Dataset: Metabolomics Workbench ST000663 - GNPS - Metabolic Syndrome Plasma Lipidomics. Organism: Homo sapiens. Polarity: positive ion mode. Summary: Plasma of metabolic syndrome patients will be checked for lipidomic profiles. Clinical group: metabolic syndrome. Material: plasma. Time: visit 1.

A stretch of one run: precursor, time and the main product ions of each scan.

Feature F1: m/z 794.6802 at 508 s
#Peak m/z,Intensity (%)
173.076,2
184.074,18
264.269,21
494.386,13
495.399,2
503.413,2
520.411,7
521.371,4
577.523,20
605.560,5
734.505,12
794.671,100

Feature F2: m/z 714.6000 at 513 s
#Peak m/z,Intensity (%)
133.102,2
147.117,6
149.133,4
161.134,6
189.167,4
211.132,2
217.189,2
233.227,3
243.210,4
247.241,3
259.243,6
273.256,3
295.235,5
324.319,4
367.336,4
369.350,100
369.381,3
697.552,8
714.596,81

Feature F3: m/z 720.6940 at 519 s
#Peak m/z,Intensity (%)
59.063,11
88.113,4
149.147,1
167.030,1
184.075,1
205.091,1
279.154,1
296.300,2
313.143,4
369.350,3
391.285,1
579.536,13
588.605,1
605.553,1
633.625,3
644.620,2
662.635,2
703.537,2
720.694,100

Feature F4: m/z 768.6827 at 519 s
#Peak m/z,Intensity (%)
88.113,10
102.134,4
119.024,8
184.075,48
308.297,2
310.308,100
311.313,10
361.273,51
579.539,9
627.541,48
709.532,14

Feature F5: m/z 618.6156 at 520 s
#Peak m/z,Intensity (%)
228.261,2
252.269,2
264.267,22
264.304,1
266.282,2
278.284,22
282.275,4
296.297,3
354.369,2
583.374,1
588.610,3
600.606,9
616.601,3
618.610,100

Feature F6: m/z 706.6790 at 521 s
#Peak m/z,Intensity (%)
59.062,12
59.070,2
88.111,1
333.277,25
339.289,18
339.309,2
361.307,2
385.338,10
407.314,13
409.326,6
411.345,5
433.331,4
435.342,2
547.472,7
573.477,3
630.606,8
648.623,5
671.564,24
689.572,25
706.682,100

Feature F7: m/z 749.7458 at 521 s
#Peak m/z,Intensity (%)
59.063,2
88.114,25
102.130,8
264.266,5
278.278,1
308.293,6
359.223,1
370.365,2
433.300,3
618.646,7
631.644,3
632.613,7
632.648,1
644.623,9
644.648,8
650.632,9
650.654,8
662.631,4
662.659,5
689.534,3
689.601,3
701.546,2
747.195,2
749.742,100

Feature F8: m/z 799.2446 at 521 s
#Peak m/z,Intensity (%)
59.063,5
59.067,3
113.135,2
149.024,35
184.073,12
279.161,12
391.283,87
392.291,31
799.243,100

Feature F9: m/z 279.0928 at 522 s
#Peak m/z,Intensity (%)
54.993,4
56.967,6
98.976,100
116.985,7
149.025,28
158.013,2
158.996,68
159.030,26
173.052,7
177.009,20
177.047,7
201.047,26
219.017,9
219.055,24
219.069,5
279.091,52

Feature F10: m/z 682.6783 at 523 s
#Peak m/z,Intensity (%)
59.062,12
59.070,2
88.115,4
95.084,3
245.101,2
264.266,32
265.270,40
282.283,3
283.288,5
355.374,8
496.268,10
497.251,7
552.328,7
553.325,28
553.361,4
609.389,46
619.597,15
619.618,94
619.647,15
636.622,8
637.593,11
637.624,51
664.662,12
665.454,100
672.625,12
682.674,54

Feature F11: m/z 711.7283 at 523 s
#Peak m/z,Intensity (%)
88.113,6
255.101,4
311.165,5
312.165,5
521.402,4
522.407,6
576.447,7
577.463,5
578.464,32
579.544,3
606.619,3
618.643,3
620.621,4
633.534,4
634.524,100
648.639,5
711.734,17

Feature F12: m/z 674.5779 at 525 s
#Peak m/z,Intensity (%)
290.281,2
418.344,2
656.600,1
656.626,2
656.655,1
657.463,3
672.448,1
674.582,100

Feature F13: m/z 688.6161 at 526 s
#Peak m/z,Intensity (%)
304.305,1
311.309,3
670.658,1
688.618,100

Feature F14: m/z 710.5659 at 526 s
#Peak m/z,Intensity (%)
311.161,18
339.292,9
413.315,2
446.370,2
577.441,18
577.464,50
620.515,4
633.527,100
669.221,27
669.257,6
693.573,19

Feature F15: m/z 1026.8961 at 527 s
#Peak m/z,Intensity (%)
250.257,2
264.271,3
600.598,6
618.612,100
618.670,2
636.628,43

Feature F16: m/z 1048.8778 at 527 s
#Peak m/z,Intensity (%)
413.267,11
657.572,2
658.608,100
1031.818,6
1048.882,46

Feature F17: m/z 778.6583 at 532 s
#Peak m/z,Intensity (%)
100.113,4
209.012,2
221.047,7
237.043,6
239.059,2
253.039,2
371.320,3
391.286,3
461.286,2
473.328,9
479.311,3
489.320,2
491.336,10
507.331,2
547.476,4
627.536,1
672.634,4
718.603,5
719.466,2
719.563,3
725.570,1
725.598,3
725.624,1
731.577,3
743.620,55
760.637,1
761.626,14
778.660,100

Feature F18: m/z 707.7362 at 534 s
#Peak m/z,Intensity (%)
59.062,5
88.113,66
337.278,15
338.276,11
369.344,32
581.369,5
620.632,26
621.634,10
639.635,10
639.653,16
644.620,21
647.558,10
648.554,10
662.652,32
672.615,5
690.601,41
690.725,35
707.743,100

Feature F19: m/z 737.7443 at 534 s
#Peak m/z,Intensity (%)
59.064,1
88.113,38
264.268,5
282.281,1
614.624,2
632.628,26
632.753,1
638.638,1
650.642,10
702.569,1
702.596,1
720.571,1
737.745,100

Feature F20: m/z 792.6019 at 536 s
#Peak m/z,Intensity (%)
88.115,24
143.120,13
184.070,41
432.356,11
651.533,3
672.630,27
730.568,7
732.619,100
732.658,33
733.529,3
739.539,39
751.608,10
754.599,28
775.644,4

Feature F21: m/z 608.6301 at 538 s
#Peak m/z,Intensity (%)
268.301,29
286.315,5
340.360,9
590.619,30
591.602,2
608.631,100

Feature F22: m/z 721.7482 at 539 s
#Peak m/z,Intensity (%)
88.114,40
264.273,4
285.158,2
323.195,7
341.212,10
351.181,5
369.364,2
370.338,6
397.265,2
397.277,4
417.345,4
423.397,5
424.332,3
425.257,4
451.221,7
580.511,5
580.533,5
593.527,3
634.618,5
634.653,10
635.651,11
647.511,3
658.644,16
661.548,5
686.619,3
703.565,56
703.670,19
721.751,100

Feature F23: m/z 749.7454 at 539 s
#Peak m/z,Intensity (%)
252.265,4
264.270,21
282.275,3
282.295,3
432.346,7
432.360,4
433.354,12
450.329,3
450.366,4
451.361,4
602.625,4
614.633,12
632.630,100
650.640,33
749.749,19

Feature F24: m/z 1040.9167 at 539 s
#Peak m/z,Intensity (%)
264.269,6
614.621,6
632.631,100
650.638,42
731.489,3

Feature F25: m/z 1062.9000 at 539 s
#Peak m/z,Intensity (%)
310.311,4
413.269,12
672.620,100
1045.840,11
1062.901,46

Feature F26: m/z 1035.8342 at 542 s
#Peak m/z,Intensity (%)
184.072,2
282.278,20
310.310,63
401.190,5
429.387,2
611.538,36
639.565,13
657.649,2
687.663,2
722.488,7
750.539,11
750.571,6
931.602,4
934.746,8
940.532,3
948.757,4
975.552,4
975.671,4
975.715,3
1017.836,3
1018.717,2
1018.813,100

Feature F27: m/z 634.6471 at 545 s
#Peak m/z,Intensity (%)
266.284,22
268.298,1
284.293,3
368.385,8
616.637,29
634.645,100

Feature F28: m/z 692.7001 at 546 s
#Peak m/z,Intensity (%)
59.063,10
88.118,3
217.081,1
278.279,6
369.342,2
519.388,1
656.644,1
657.591,12
674.667,7
675.504,4
692.696,100

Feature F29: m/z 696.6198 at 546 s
#Peak m/z,Intensity (%)
147.116,3
161.132,3
215.176,2
243.210,3
275.199,2
293.209,10
297.281,5
311.220,12
325.305,6
369.351,100
412.379,3
440.404,2
581.541,13
678.673,3
679.565,6

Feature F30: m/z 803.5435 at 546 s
#Peak m/z,Intensity (%)
184.072,5
301.127,3
413.265,100
413.695,2
